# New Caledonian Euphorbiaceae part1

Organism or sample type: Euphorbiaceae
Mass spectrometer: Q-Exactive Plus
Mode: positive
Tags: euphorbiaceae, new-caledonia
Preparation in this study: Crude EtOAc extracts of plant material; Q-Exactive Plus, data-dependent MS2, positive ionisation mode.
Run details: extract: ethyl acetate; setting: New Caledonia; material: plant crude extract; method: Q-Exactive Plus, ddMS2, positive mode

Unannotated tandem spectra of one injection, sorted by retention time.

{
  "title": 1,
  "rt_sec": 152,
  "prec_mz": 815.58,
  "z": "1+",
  "peak_list": {"67.0110": 1, "364.8780": 1, "526.7333": 1, "542.0398": 1, "815.5807": 100}
}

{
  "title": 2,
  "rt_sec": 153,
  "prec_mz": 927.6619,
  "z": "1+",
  "peak_list": {"927.6614": 100}
}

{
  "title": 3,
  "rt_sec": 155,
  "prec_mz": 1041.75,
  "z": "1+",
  "peak_list": {"1040.7458": 88, "1041.7482": 100}
}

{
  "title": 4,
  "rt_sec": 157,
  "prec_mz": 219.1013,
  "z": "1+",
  "peak_list": {"129.0700": 16, "131.0855": 29, "134.9558": 8, "141.0697": 15, "150.9511": 7, "157.0645": 17, "158.0722": 8, "159.0803": 30, "169.0644": 12, "170.0719": 4, "174.0674": 49, "175.0746": 12, "186.0673": 12, "189.0908": 100, "190.0941": 12, "191.1064": 8, "192.9624": 7, "201.0908": 40, "219.1013": 44}
}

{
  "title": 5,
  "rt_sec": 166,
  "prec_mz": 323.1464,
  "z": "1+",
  "peak_list": {"52.9013": 2, "69.0704": 2, "81.0702": 2, "114.0915": 5, "309.2657": 2, "323.1465": 100}
}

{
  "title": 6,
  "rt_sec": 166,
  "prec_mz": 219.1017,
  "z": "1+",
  "peak_list": {"64.0575": 34, "81.0704": 20, "93.0702": 14, "105.0702": 24, "107.0857": 14, "121.1012": 12, "129.0695": 17, "131.0854": 36, "133.1011": 61, "134.9561": 16, "141.0698": 13, "145.1012": 11, "150.9506": 15, "157.0642": 15, "159.0806": 30, "159.1167": 16, "169.0639": 17, "174.0672": 37, "189.0906": 100, "192.9621": 13, "201.0904": 48, "219.1012": 41}
}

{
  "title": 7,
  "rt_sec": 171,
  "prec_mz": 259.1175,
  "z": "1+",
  "peak_list": {"55.0185": 56, "64.0026": 9, "64.0063": 5, "69.0339": 11, "69.0704": 10, "73.0288": 11, "81.0338": 13, "85.0289": 13, "97.0650": 100, "109.0288": 5, "115.0752": 13, "207.8758": 5, "225.8860": 7}
}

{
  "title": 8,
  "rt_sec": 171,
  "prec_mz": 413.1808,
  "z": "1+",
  "peak_list": {"55.0185": 24, "69.0338": 6, "73.0287": 6, "81.0337": 7, "85.0288": 10, "97.0287": 13, "97.0650": 100, "98.0683": 11, "109.0287": 11, "114.0913": 7, "115.0754": 20, "127.0388": 7, "155.0699": 7, "241.1063": 6}
}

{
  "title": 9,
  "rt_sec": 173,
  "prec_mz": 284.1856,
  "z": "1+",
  "peak_list": {"63.0596": 48, "67.0546": 73, "69.0704": 88, "81.0703": 66, "89.0599": 75, "95.0857": 89, "107.0860": 50, "114.0914": 100, "137.0959": 64, "163.1119": 53, "176.1106": 50, "236.1133": 58}
}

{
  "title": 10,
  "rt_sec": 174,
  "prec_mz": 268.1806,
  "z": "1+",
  "peak_list": {"74.0969": 100, "175.1227": 13, "195.0914": 48, "268.1802": 16}
}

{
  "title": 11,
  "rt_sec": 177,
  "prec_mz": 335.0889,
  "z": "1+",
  "peak_list": {"114.0914": 42, "209.1651": 5, "275.0681": 4, "277.0469": 49, "292.0701": 100, "293.0748": 17, "335.0887": 98}
}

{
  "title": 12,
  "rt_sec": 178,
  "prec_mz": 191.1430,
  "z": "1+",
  "peak_list": {"67.0549": 7, "71.0498": 12, "81.0703": 7, "93.0701": 6, "95.0493": 6, "95.0858": 11, "105.0702": 12, "107.0857": 28, "109.0649": 20, "109.1014": 76, "121.1014": 24, "123.0804": 9, "131.0855": 36, "133.1011": 21, "135.0803": 82, "145.1011": 13, "147.1164": 13, "149.0958": 12, "149.1321": 10, "158.1087": 7, "173.1323": 48, "191.1428": 100}
}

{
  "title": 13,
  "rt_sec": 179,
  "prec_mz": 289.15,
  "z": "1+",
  "peak_list": {"94.0654": 10, "195.0916": 100, "196.0949": 22, "289.1525": 21}
}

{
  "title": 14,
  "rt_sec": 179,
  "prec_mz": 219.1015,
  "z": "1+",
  "peak_list": {"129.0698": 14, "131.0853": 30, "141.0697": 16, "157.0646": 19, "158.0724": 7, "159.0802": 30, "161.0959": 4, "169.0645": 14, "170.0720": 7, "174.0673": 47, "175.0746": 12, "186.0670": 13, "189.0907": 100, "190.0944": 10, "191.1065": 6, "201.0907": 42, "219.1012": 44}
}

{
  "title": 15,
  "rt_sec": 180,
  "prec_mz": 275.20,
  "peak_list": {"55.0549": 29, "67.0547": 25, "69.0704": 29, "79.0546": 15, "81.0705": 50, "91.0547": 38, "93.0702": 44, "95.0857": 28, "105.0702": 91, "107.0858": 34, "119.0856": 89, "121.1013": 27, "131.0856": 31, "133.1012": 100, "145.1011": 33, "147.1167": 87, "159.1166": 31, "229.1344": 22, "230.1173": 33, "257.1283": 15, "258.1122": 35, "275.1994": 96}
}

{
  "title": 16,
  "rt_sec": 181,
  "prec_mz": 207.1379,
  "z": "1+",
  "peak_list": {"55.0549": 9, "69.0340": 24, "93.0704": 4, "105.0701": 4, "107.0857": 6, "109.0651": 6, "115.9641": 5, "121.0648": 43, "121.1012": 5, "123.0804": 12, "133.0647": 29, "135.0802": 6, "137.0961": 5, "163.1115": 100, "164.1150": 8, "184.9690": 9, "189.1274": 6, "207.1378": 13}
}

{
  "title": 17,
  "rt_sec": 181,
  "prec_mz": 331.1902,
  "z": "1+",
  "peak_list": {"121.1012": 2, "161.0958": 2, "173.0971": 1, "177.0550": 3, "177.0905": 2, "201.0908": 1, "227.1062": 1, "271.1689": 2, "289.1797": 4, "313.1795": 11, "331.1898": 100}
}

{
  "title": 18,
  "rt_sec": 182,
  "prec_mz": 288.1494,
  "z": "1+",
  "peak_list": {"94.0655": 10, "195.0914": 100, "196.0946": 6, "288.1491": 65}
}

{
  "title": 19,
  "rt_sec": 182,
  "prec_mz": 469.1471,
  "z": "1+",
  "peak_list": {"105.9259": 2, "114.0913": 24, "188.7944": 3, "214.9066": 3, "228.1591": 4, "312.2162": 3, "469.1463": 100}
}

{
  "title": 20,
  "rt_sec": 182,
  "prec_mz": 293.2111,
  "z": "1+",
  "peak_list": {"67.0547": 6, "69.0340": 6, "81.0339": 7, "81.0703": 13, "95.0858": 7, "103.0545": 10, "105.0700": 5, "107.0857": 7, "119.0857": 7, "131.0491": 100, "132.0523": 7, "135.0803": 5, "275.2006": 6}
}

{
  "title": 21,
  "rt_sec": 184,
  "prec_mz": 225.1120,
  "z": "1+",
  "peak_list": {"79.0546": 5, "93.0701": 36, "95.0493": 7, "99.0443": 4, "100.1125": 5, "107.0857": 76, "109.1014": 5, "119.0853": 7, "121.0648": 8, "133.1009": 59, "135.1165": 73, "137.0961": 5, "151.1111": 6, "161.0958": 65, "165.0066": 16, "178.9566": 12, "179.1064": 100, "192.9111": 5, "220.9065": 5, "225.1104": 5}
}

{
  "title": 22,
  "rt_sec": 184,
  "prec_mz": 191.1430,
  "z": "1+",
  "peak_list": {"61.0111": 5, "69.0340": 9, "93.0701": 5, "95.0858": 16, "107.0855": 13, "109.0650": 7, "109.1016": 7, "119.0854": 5, "121.1011": 10, "123.0803": 5, "131.0854": 11, "133.1010": 10, "135.0801": 14, "135.1170": 7, "145.1008": 6, "147.1165": 5, "149.0959": 12, "149.1320": 5, "150.9508": 5, "163.1114": 7, "173.1323": 42, "191.1428": 100}
}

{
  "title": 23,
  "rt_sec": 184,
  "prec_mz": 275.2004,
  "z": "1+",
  "peak_list": {"55.0549": 10, "67.0546": 23, "69.0704": 12, "81.0703": 29, "83.0860": 8, "91.0546": 32, "93.0703": 12, "95.0857": 12, "105.0701": 63, "107.0856": 28, "119.0854": 55, "121.1012": 21, "131.0492": 11, "131.0855": 25, "133.1009": 90, "145.1012": 34, "147.1167": 83, "159.1167": 11, "161.1324": 25, "208.8833": 14, "226.8938": 11, "275.2004": 100}
}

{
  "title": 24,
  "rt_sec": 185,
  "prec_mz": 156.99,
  "peak_list": {"53.9397": 8, "72.9376": 6, "74.9380": 31, "78.9974": 11, "92.9484": 10, "97.0078": 26, "106.9921": 64, "110.0714": 7, "113.9636": 4, "114.9650": 4, "115.9641": 100, "125.0025": 83, "126.9554": 11, "133.9500": 6, "133.9745": 21}
}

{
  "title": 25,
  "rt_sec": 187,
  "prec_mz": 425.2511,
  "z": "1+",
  "peak_list": {"58.0317": 4, "60.9171": 4, "114.0916": 32, "228.1580": 5, "306.2099": 5, "379.0391": 4, "425.2516": 100}
}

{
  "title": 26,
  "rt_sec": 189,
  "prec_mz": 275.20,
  "peak_list": {"64.0556": 86, "67.0547": 30, "69.0704": 15, "79.0545": 28, "81.0703": 50, "83.0859": 13, "91.0545": 44, "93.0701": 45, "95.0858": 41, "105.0700": 82, "107.0858": 24, "119.0855": 65, "121.1012": 29, "131.0855": 24, "133.1010": 100, "145.1009": 40, "147.1163": 60, "149.0959": 30, "159.1167": 33, "163.1116": 14, "257.1904": 25, "275.2002": 90}
}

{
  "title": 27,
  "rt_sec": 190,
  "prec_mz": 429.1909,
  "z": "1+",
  "peak_list": {"63.9252": 22, "166.0621": 30, "181.0857": 84, "202.0987": 19, "219.1013": 14, "231.1011": 13, "284.1049": 18, "315.1219": 21, "328.1291": 13, "337.1414": 12, "343.1172": 100, "344.1231": 13, "349.1429": 22, "353.1371": 20, "358.1404": 63, "365.1379": 68, "368.1612": 16, "371.1488": 40, "380.1611": 27, "381.1313": 27, "384.1580": 10, "411.1784": 11}
}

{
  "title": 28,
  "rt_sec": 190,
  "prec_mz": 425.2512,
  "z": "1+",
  "peak_list": {"114.0913": 10, "195.9361": 3, "221.0531": 2, "228.1584": 3, "273.0386": 11, "425.2508": 100}
}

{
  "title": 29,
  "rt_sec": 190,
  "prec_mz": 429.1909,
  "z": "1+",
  "peak_list": {"166.0621": 29, "181.0856": 100, "202.0990": 16, "219.1011": 19, "231.1011": 16, "284.1026": 17, "315.1221": 21, "328.1292": 17, "343.1172": 100, "344.1199": 40, "349.1432": 20, "353.1387": 26, "358.1407": 59, "359.1434": 24, "365.1379": 63, "366.1426": 25, "368.1617": 15, "371.1482": 42, "372.1509": 16, "380.1608": 25, "381.1291": 30, "382.1345": 12}
}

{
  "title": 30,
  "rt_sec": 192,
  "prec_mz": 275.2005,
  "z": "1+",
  "peak_list": {"55.0548": 23, "67.0548": 38, "69.0705": 34, "79.0546": 33, "81.0704": 65, "91.0545": 49, "93.0701": 42, "95.0858": 41, "105.0701": 91, "107.0493": 32, "107.0857": 48, "119.0857": 78, "121.1014": 21, "123.0807": 21, "131.0856": 28, "133.1011": 98, "145.1011": 40, "147.1168": 74, "149.0957": 25, "159.1169": 29, "161.1323": 24, "275.2001": 100}
}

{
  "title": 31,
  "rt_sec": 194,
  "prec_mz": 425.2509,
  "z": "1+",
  "peak_list": {"79.1022": 3, "83.0488": 3, "93.0038": 3, "112.0585": 4, "114.0914": 17, "263.1628": 5, "392.9717": 3, "425.2505": 100}
}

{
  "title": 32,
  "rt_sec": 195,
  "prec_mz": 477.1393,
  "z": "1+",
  "peak_list": {"300.0622": 28, "315.0858": 100, "316.0891": 12}
}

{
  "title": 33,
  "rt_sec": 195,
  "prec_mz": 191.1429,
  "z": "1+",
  "peak_list": {"61.0113": 17, "63.9965": 33, "67.0548": 20, "71.0497": 39, "85.0650": 22, "93.0700": 17, "95.0855": 17, "97.0650": 16, "105.0700": 27, "105.9633": 20, "107.0857": 85, "109.1013": 65, "119.0856": 19, "121.1012": 65, "131.0855": 49, "133.1008": 39, "135.0802": 22, "145.1009": 17, "147.1166": 32, "149.1323": 24, "173.1324": 56, "191.1427": 100}
}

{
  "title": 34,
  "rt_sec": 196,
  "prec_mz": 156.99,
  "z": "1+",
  "peak_list": {"53.9398": 7, "72.9376": 5, "74.9380": 28, "78.9975": 12, "92.9484": 9, "97.0078": 24, "106.9921": 62, "110.0715": 6, "115.9641": 100, "125.0025": 79, "126.9554": 11, "133.9501": 5, "133.9745": 20}
}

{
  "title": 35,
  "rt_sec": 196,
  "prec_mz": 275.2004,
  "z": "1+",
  "peak_list": {"55.0547": 11, "67.0548": 27, "69.0703": 26, "79.0544": 22, "81.0702": 47, "91.0546": 40, "93.0702": 32, "95.0858": 34, "105.0700": 85, "107.0855": 38, "117.0696": 10, "119.0855": 66, "121.1012": 28, "131.0854": 33, "133.1010": 100, "145.1012": 26, "147.1166": 77, "159.1170": 14, "161.1323": 26, "208.8830": 11, "226.8928": 26, "275.1995": 94}
}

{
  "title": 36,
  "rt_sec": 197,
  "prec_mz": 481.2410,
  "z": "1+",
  "peak_list": {"114.0918": 5, "118.9003": 2, "169.0473": 3, "181.9664": 3, "219.7542": 3, "225.0191": 2, "245.0633": 21, "259.1663": 4, "411.2013": 23, "481.2399": 100}
}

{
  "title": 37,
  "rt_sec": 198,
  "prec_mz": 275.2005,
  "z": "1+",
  "peak_list": {"55.0548": 30, "67.0548": 29, "69.0703": 28, "79.0546": 32, "81.0702": 45, "83.0860": 17, "91.0544": 46, "93.0701": 40, "95.0858": 34, "105.0700": 87, "107.0856": 38, "109.1014": 20, "119.0855": 72, "121.1010": 24, "131.0852": 28, "133.1010": 100, "145.1009": 32, "147.1165": 71, "149.0961": 17, "159.1167": 25, "161.1321": 22, "275.2001": 73}
}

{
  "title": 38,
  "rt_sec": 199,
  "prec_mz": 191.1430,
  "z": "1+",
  "peak_list": {"69.0703": 7, "81.0703": 11, "93.0702": 8, "95.0495": 9, "95.0861": 15, "105.0700": 7, "105.9631": 8, "107.0857": 27, "109.0649": 8, "109.1013": 11, "121.1011": 22, "123.1169": 19, "131.0856": 20, "133.1012": 20, "135.0803": 100, "135.1161": 11, "145.1011": 10, "147.1167": 11, "149.0961": 8, "149.1325": 14, "173.1324": 33, "191.1428": 62}
}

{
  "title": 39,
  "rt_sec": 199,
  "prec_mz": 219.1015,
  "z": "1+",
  "peak_list": {"65.0071": 9, "129.0698": 16, "131.0855": 26, "133.1011": 6, "141.0697": 18, "150.9512": 6, "157.0647": 21, "158.0713": 7, "159.0803": 30, "159.1167": 6, "169.0645": 16, "170.0714": 6, "174.0672": 54, "175.0748": 13, "186.0672": 15, "188.0801": 7, "189.0907": 100, "190.0944": 10, "191.1061": 8, "192.9619": 6, "201.0907": 42, "219.1012": 42}
}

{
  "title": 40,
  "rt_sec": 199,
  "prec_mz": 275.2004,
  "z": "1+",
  "peak_list": {"55.0549": 21, "67.0548": 25, "69.0704": 20, "79.0547": 24, "81.0703": 44, "83.0859": 16, "91.0546": 39, "93.0702": 31, "95.0858": 28, "105.0701": 71, "107.0857": 37, "109.1013": 19, "119.0856": 63, "121.1013": 22, "131.0854": 23, "133.1011": 100, "145.1011": 33, "147.1167": 67, "149.0959": 18, "159.1165": 21, "161.1323": 18, "275.2002": 90}
}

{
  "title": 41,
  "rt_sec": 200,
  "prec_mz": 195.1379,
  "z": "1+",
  "peak_list": {"55.0549": 15, "67.0548": 52, "69.0705": 16, "79.0548": 27, "81.0339": 19, "81.0703": 100, "90.9481": 25, "91.0546": 30, "93.0702": 67, "95.0858": 43, "97.0651": 16, "107.0858": 34, "117.0698": 17, "118.9249": 29, "131.0854": 16, "133.1011": 44, "135.1167": 57, "136.9352": 19, "149.1324": 25, "159.1167": 29, "177.1270": 21, "195.1378": 27}
}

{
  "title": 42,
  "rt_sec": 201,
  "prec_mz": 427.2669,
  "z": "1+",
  "peak_list": {"57.0343": 3, "57.0707": 4, "114.0918": 4, "121.0283": 14, "220.8731": 3, "282.7978": 3, "303.2911": 3, "427.2652": 100}
}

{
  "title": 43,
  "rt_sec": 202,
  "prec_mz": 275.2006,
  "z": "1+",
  "peak_list": {"55.0549": 22, "63.9778": 18, "67.0548": 30, "69.0704": 26, "79.0547": 26, "81.0704": 47, "83.0859": 18, "91.0546": 50, "93.0702": 38, "95.0859": 35, "105.0701": 84, "107.0857": 40, "117.0700": 19, "119.0857": 74, "121.1012": 24, "131.0855": 24, "133.1012": 100, "145.1011": 30, "147.1167": 65, "159.1167": 26, "161.1325": 19, "275.2003": 80}
}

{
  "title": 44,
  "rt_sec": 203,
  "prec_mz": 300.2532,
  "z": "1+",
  "peak_list": {"64.9895": 12, "286.0468": 100}
}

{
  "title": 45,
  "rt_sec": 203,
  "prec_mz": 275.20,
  "peak_list": {"55.0549": 20, "67.0548": 27, "69.0705": 21, "79.0546": 25, "81.0703": 49, "83.0860": 17, "91.0546": 49, "93.0702": 36, "95.0859": 31, "105.0701": 82, "107.0857": 37, "109.1013": 19, "119.0856": 76, "121.1012": 28, "131.0855": 25, "133.1011": 100, "145.1011": 30, "147.1167": 68, "149.0960": 20, "159.1168": 26, "161.1322": 21, "275.2003": 98}
}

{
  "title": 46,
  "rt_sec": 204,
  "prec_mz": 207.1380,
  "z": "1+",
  "peak_list": {"57.0706": 28, "81.0703": 21, "95.0858": 18, "97.0650": 40, "107.0858": 27, "109.0649": 39, "111.0807": 18, "115.9639": 21, "119.0856": 33, "121.1013": 57, "125.0597": 21, "133.0646": 32, "137.0960": 23, "139.1116": 100, "147.0803": 47, "147.1166": 25, "151.0754": 20, "161.1315": 17, "165.1269": 25, "184.9693": 24, "189.1272": 65, "207.1377": 40}
}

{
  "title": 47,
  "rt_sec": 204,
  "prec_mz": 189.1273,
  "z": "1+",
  "peak_list": {"57.0704": 5, "69.0338": 4, "81.0700": 2, "93.0702": 4, "105.0703": 9, "107.0856": 8, "119.0855": 38, "121.1012": 6, "131.0853": 4, "133.1010": 10, "135.0807": 7, "145.1009": 5, "147.0803": 57, "147.1164": 9, "148.0829": 4, "156.0932": 9, "160.0880": 6, "161.0958": 13, "161.1326": 11, "171.1167": 16, "174.1036": 23, "189.1272": 100}
}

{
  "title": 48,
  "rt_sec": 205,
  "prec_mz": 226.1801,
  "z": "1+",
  "peak_list": {"55.0549": 22, "57.0706": 22, "64.0576": 25, "67.0548": 26, "69.0704": 27, "81.0703": 64, "83.0859": 77, "93.0702": 22, "95.0859": 55, "97.0650": 17, "97.1015": 51, "100.0758": 16, "107.0857": 43, "111.0808": 16, "114.0916": 16, "121.1012": 42, "124.1121": 17, "163.1479": 66, "173.1326": 15, "180.1744": 100, "181.1588": 16, "226.1795": 36}
}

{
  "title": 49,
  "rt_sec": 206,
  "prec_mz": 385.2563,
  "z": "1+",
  "peak_list": {"114.0917": 4, "121.9564": 5, "174.9906": 7, "189.0058": 12, "385.2561": 100}
}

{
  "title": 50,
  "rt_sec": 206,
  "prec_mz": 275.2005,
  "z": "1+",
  "peak_list": {"55.0548": 19, "64.9890": 26, "67.0547": 25, "69.0704": 25, "79.0547": 27, "81.0703": 49, "91.0546": 49, "93.0701": 36, "95.0857": 49, "105.0700": 96, "107.0855": 27, "109.1012": 26, "119.0856": 98, "121.1011": 23, "131.0856": 29, "133.1010": 94, "135.1164": 19, "145.1009": 29, "147.1166": 76, "159.1167": 38, "161.1318": 22, "275.2000": 100}
}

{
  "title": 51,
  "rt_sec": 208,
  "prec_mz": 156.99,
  "peak_list": {"53.9397": 8, "72.9375": 5, "74.9380": 31, "78.9974": 12, "92.9484": 9, "97.0078": 24, "106.9921": 61, "110.0715": 5, "113.9638": 4, "115.9641": 100, "125.0024": 82, "126.9554": 9, "133.9500": 6, "133.9744": 20}
}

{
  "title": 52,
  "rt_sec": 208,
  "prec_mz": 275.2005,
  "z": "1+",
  "peak_list": {"55.0549": 28, "67.0547": 35, "69.0704": 30, "79.0548": 32, "81.0703": 49, "91.0546": 46, "93.0702": 46, "95.0859": 40, "105.0701": 88, "107.0858": 33, "109.1012": 19, "117.0699": 18, "119.0856": 79, "121.1012": 26, "131.0853": 30, "133.1011": 100, "145.1005": 32, "147.1167": 80, "159.1167": 27, "161.1322": 24, "173.1325": 18, "275.2002": 84}
}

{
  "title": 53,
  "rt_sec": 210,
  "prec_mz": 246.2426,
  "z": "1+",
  "peak_list": {"54.9423": 1, "57.0704": 1, "61.0730": 1, "70.0655": 3, "71.0860": 1, "81.0699": 1, "88.0759": 11, "95.0859": 1, "102.0913": 4, "106.0864": 9, "107.0860": 1, "127.9784": 1, "145.1012": 1, "161.0952": 1, "161.1321": 1, "185.9650": 1, "228.2317": 11, "246.2423": 100}
}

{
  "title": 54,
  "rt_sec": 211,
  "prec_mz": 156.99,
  "peak_list": {"53.9397": 7, "72.9376": 4, "74.9380": 30, "78.9974": 11, "92.9484": 11, "97.0078": 25, "106.9921": 60, "110.0714": 5, "113.9636": 5, "115.9641": 100, "125.0024": 81, "126.9554": 9, "133.9501": 6, "133.9744": 19}
}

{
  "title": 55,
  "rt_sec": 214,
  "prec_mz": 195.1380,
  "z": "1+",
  "peak_list": {"61.0113": 15, "67.0548": 44, "69.0704": 19, "79.0548": 22, "81.0339": 21, "81.0703": 100, "83.0495": 16, "90.9479": 24, "91.0545": 32, "93.0702": 63, "95.0859": 48, "97.0650": 15, "107.0857": 44, "118.9250": 35, "131.0860": 15, "133.1013": 40, "135.1167": 70, "136.9354": 15, "149.1323": 22, "159.1167": 26, "177.1272": 24, "195.1376": 29}
}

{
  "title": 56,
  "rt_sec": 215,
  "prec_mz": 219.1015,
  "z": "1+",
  "peak_list": {"129.0699": 13, "131.0855": 29, "134.9559": 4, "141.0698": 16, "157.0648": 20, "158.0727": 6, "159.0804": 24, "161.0961": 5, "169.0640": 12, "170.0719": 4, "174.0673": 46, "175.0750": 10, "186.0668": 14, "189.0908": 100, "190.0934": 7, "191.1066": 6, "201.0908": 45, "219.1012": 38}
}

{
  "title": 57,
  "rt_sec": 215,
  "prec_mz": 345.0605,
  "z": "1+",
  "peak_list": {"285.0392": 13, "301.0350": 5, "313.0338": 100, "314.0387": 14, "315.0129": 13, "329.0293": 8, "330.0366": 93, "331.0402": 7, "345.0602": 76}
}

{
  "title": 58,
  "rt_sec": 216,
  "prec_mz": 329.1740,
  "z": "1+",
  "peak_list": {"67.0547": 18, "81.0702": 24, "83.0858": 8, "93.0702": 21, "95.0858": 61, "97.0651": 21, "107.0858": 17, "109.1013": 19, "185.0958": 8, "199.0743": 8, "211.1126": 7, "215.1061": 7, "225.0909": 28, "227.1067": 21, "241.0865": 8, "241.1215": 7, "243.1024": 10, "265.1586": 29, "283.1693": 30, "293.1536": 17, "311.1645": 26, "329.1745": 100}
}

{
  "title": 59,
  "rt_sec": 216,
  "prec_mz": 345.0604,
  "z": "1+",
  "peak_list": {"285.0383": 15, "286.0441": 4, "313.0338": 100, "314.0377": 41, "315.0116": 17, "316.0165": 4, "329.0287": 5, "330.0365": 93, "331.0400": 32, "345.0602": 60}
}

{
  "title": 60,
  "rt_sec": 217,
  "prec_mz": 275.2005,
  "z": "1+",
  "peak_list": {"55.0549": 21, "67.0547": 26, "69.0703": 24, "79.0547": 19, "81.0703": 47, "91.0546": 45, "93.0702": 28, "95.0859": 29, "105.0700": 85, "107.0857": 29, "109.1014": 16, "117.0701": 14, "119.0855": 65, "121.1013": 19, "131.0857": 25, "133.1011": 89, "145.1011": 29, "147.1168": 60, "149.0965": 18, "159.1164": 30, "173.1326": 14, "275.2002": 100}
}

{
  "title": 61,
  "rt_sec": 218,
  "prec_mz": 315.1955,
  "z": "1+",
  "peak_list": {"69.0704": 7, "81.0702": 7, "83.0857": 8, "95.0857": 9, "107.0855": 11, "109.1012": 9, "121.1009": 16, "135.0803": 12, "135.1164": 12, "139.1115": 9, "163.0751": 100, "164.0786": 9, "165.1268": 20, "177.0905": 10, "189.0905": 25, "203.1062": 21, "215.1066": 12, "217.1215": 8, "255.1377": 4, "297.1830": 13, "315.1960": 7}
}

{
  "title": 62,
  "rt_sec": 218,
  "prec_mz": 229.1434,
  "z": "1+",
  "peak_list": {"57.0341": 7, "67.0547": 45, "79.0549": 5, "81.0704": 26, "83.0857": 5, "85.0652": 11, "91.0543": 24, "93.0702": 34, "95.0857": 12, "105.0702": 22, "107.0858": 30, "109.1013": 82, "119.0857": 5, "123.1173": 9, "131.0854": 12, "133.1012": 100, "134.1047": 5, "145.1010": 6, "151.1117": 61, "169.1223": 6, "173.1319": 4, "201.1267": 6}
}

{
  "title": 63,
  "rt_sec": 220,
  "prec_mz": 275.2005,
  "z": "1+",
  "peak_list": {"55.0549": 22, "67.0548": 37, "69.0703": 21, "79.0546": 24, "81.0703": 59, "91.0547": 48, "93.0702": 36, "95.0858": 36, "105.0701": 71, "107.0856": 37, "109.1013": 18, "119.0856": 77, "121.1012": 28, "131.0856": 27, "133.1011": 100, "135.1165": 18, "145.1011": 27, "147.1167": 53, "149.0961": 17, "159.1168": 22, "161.1328": 20, "275.2002": 65}
}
